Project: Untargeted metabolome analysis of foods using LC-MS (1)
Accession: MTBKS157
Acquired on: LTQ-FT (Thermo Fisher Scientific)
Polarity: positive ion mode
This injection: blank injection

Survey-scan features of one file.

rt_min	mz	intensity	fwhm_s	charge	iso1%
100.86	715.555	3.0e3	42	-	-
100.86	925.272	2.8e3	52	1	60
100.86	1110.307	2.5e3	16	-	-
100.86	842.106	2.3e3	89	-	-
100.86	368.298	2.3e3	24	-	-
100.86	554.463	2.3e3	33	-	-
100.86	687.543	2.3e3	41	-	-
100.89	552.423	6.0e3	28	-	-
100.89	424.942	5.7e3	32	-	-
100.89	394.353	4.7e3	33	-	-
100.89	667.515	3.9e3	40	-	-
100.89	502.203	3.7e3	12	-	-
100.89	910.561	2.6e3	43	-	-
100.89	634.453	2.3e3	86	-	-
100.93	301.274	4.8e3	23	-	-
100.93	377.326	3.2e3	19	-	-
100.93	953.858	2.7e3	67	-	-
100.96	336.326	5.2e3	23	-	-
100.96	658.511	4.6e3	23	-	-
100.96	431.275	4.1e3	52	-	-
100.96	502.217	3.0e3	19	-	-
100.96	408.368	3.0e3	44	-	-
100.96	345.282	2.8e3	19	-	-
100.96	593.158	2.8e3	78	-	-
100.96	424.254	2.6e3	55	-	-
100.96	507.274	2.5e3	65	-	-
100.96	775.598	2.3e3	28	-	-
100.99	436.306	2.8e3	12	-	-
100.99	997.609	2.7e3	17	-	-
100.99	489.332	2.7e3	11	-	-
100.99	266.233	2.6e3	12	-	-
101.03	637.305	5.0e3	12	-	-
101.03	424.968	3.8e3	11	-	-
101.05	654.332	5.6e3	13	1	39
101.05	249.206	5.6e3	22	-	-
101.05	341.251	4.5e3	48	-	-
101.05	343.266	3.5e3	45	-	-
101.05	460.355	3.5e3	15	-	-
101.09	424.947	4.7e3	17	-	-
101.09	789.218	4.6e3	13	-	-
